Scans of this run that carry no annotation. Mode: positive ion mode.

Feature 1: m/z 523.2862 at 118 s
523.286 ... 100;
129.100 ... 15;
450.713 ... 8;
407.712 ... 7;
408.223 ... 7;
375.688 ... 7;
409.226 ... 6;
515.581 ... 6;
378.686 ... 6;
422.696 ... 6;
226.157 ... 6;
365.130 ... 6;
409.677 ... 5;
516.258 ... 5;
341.128 ... 5;
387.206 ... 5;
403.120 ... 5;
337.107 ... 5

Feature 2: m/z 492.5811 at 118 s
492.582 ... 100;
422.204 ... 58;
486.576 ... 39;
422.706 ... 29;
291.084 ... 23;
432.258 ... 20;
489.274 ... 19;
450.715 ... 16;
486.910 ... 13;
337.104 ... 12;
423.209 ... 11;
408.214 ... 11;
175.119 ... 10;
317.166 ... 9;
451.222 ... 9;
490.278 ... 9;
139.039 ... 9;
413.207 ... 9

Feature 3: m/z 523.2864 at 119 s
523.285 ... 100;
226.152 ... 12;
129.101 ... 11;
365.128 ... 7;
515.913 ... 7;
515.597 ... 5;
345.017 ... 4;
426.227 ... 4;
223.098 ... 4;
244.161 ... 4;
291.087 ... 4;
337.108 ... 4;
514.035 ... 4;
520.243 ... 4;
325.156 ... 4;
503.747 ... 4;
170.078 ... 3;
494.742 ... 3

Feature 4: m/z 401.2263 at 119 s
401.223 ... 100;
243.135 ... 13;
392.710 ... 12;
223.094 ... 10;
225.105 ... 10;
399.219 ... 9;
214.118 ... 8;
129.101 ... 7;
327.201 ... 7;
120.081 ... 7;
327.134 ... 6;
395.207 ... 6;
271.035 ... 6;
189.131 ... 5;
280.174 ... 5;
147.076 ... 5;
163.073 ... 5;
200.097 ... 5

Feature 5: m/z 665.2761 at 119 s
665.277 ... 100;
387.187 ... 78;
576.228 ... 31;
199.108 ... 22;
505.189 ... 21;
388.189 ... 20;
577.232 ... 13;
136.075 ... 13;
227.100 ... 12;
185.093 ... 7;
298.140 ... 6;
366.145 ... 6;
389.184 ... 5;
161.089 ... 5;
200.109 ... 5;
228.102 ... 5;
647.263 ... 5;
252.105 ... 5

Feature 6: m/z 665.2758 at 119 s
665.275 ... 100;
387.185 ... 71;
576.227 ... 26;
227.102 ... 17;
199.107 ... 17;
388.188 ... 12;
505.193 ... 9;
577.229 ... 7;
298.139 ... 6;
185.090 ... 4;
136.075 ... 4;
389.192 ... 4;
365.134 ... 4;
647.267 ... 4;
233.092 ... 3;
213.089 ... 3;
279.094 ... 3

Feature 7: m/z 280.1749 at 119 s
280.174 ... 100;
129.101 ... 13;
223.091 ... 11;
245.179 ... 10;
195.108 ... 10;
205.079 ... 9;
257.178 ... 7;
175.111 ... 7;
260.210 ... 7;
179.003 ... 6;
239.072 ... 6;
261.058 ... 6;
149.021 ... 6;
240.134 ... 6;
241.134 ... 6;
271.170 ... 6;
215.062 ... 6;
254.797 ... 6

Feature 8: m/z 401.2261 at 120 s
401.225 ... 100;
393.222 ... 21;
327.201 ... 18;
129.102 ... 16;
392.711 ... 13;
223.096 ... 11;
280.144 ... 9;
299.202 ... 9;
215.136 ... 9;
382.247 ... 9;
231.095 ... 8;
392.221 ... 8;
171.111 ... 7;
120.081 ... 7;
282.170 ... 7;
315.162 ... 7;
160.991 ... 7;
246.150 ... 7

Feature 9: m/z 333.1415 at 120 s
149.059 ... 100;
150.063 ... 22;
161.092 ... 15;
105.034 ... 14;
315.119 ... 12;
136.076 ... 9;
227.102 ... 9;
298.141 ... 9;
280.129 ... 8;
199.107 ... 6;
316.129 ... 6;
120.081 ... 5;
244.127 ... 5;
151.062 ... 5;
333.143 ... 4;
330.668 ... 4;
200.109 ... 4;
279.097 ... 4

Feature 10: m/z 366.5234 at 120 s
280.130 ... 100;
270.149 ... 57;
252.130 ... 51;
110.071 ... 37;
298.134 ... 37;
129.104 ... 36;
223.092 ... 33;
102.052 ... 31;
345.908 ... 29;
166.086 ... 28;
344.139 ... 28;
345.183 ... 28;
171.075 ... 27;
358.123 ... 27;
363.196 ... 27;
363.707 ... 27;
254.099 ... 26;
355.206 ... 25

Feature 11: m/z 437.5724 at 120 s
129.102 ... 100;
435.896 ... 59;
254.102 ... 48;
280.177 ... 48;
169.048 ... 41;
253.095 ... 40;
193.115 ... 32;
94.063 ... 30;
237.140 ... 30;
397.286 ... 30;
122.080 ... 29;
237.069 ... 29;
315.838 ... 29;
187.063 ... 28;
283.144 ... 28;
370.157 ... 28;
428.170 ... 28;
239.145 ... 27

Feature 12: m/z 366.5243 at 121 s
110.070 ... 100;
253.092 ... 96;
280.129 ... 83;
166.086 ... 60;
361.184 ... 60;
360.857 ... 56;
337.200 ... 55;
129.102 ... 52;
270.143 ... 47;
111.068 ... 45;
171.093 ... 41;
351.834 ... 41;
263.079 ... 40;
194.048 ... 39;
252.135 ... 37;
306.156 ... 37;
178.060 ... 36;
271.104 ... 36

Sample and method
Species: Homo sapiens
MS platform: maXis
Sample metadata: material: skin swab
Title: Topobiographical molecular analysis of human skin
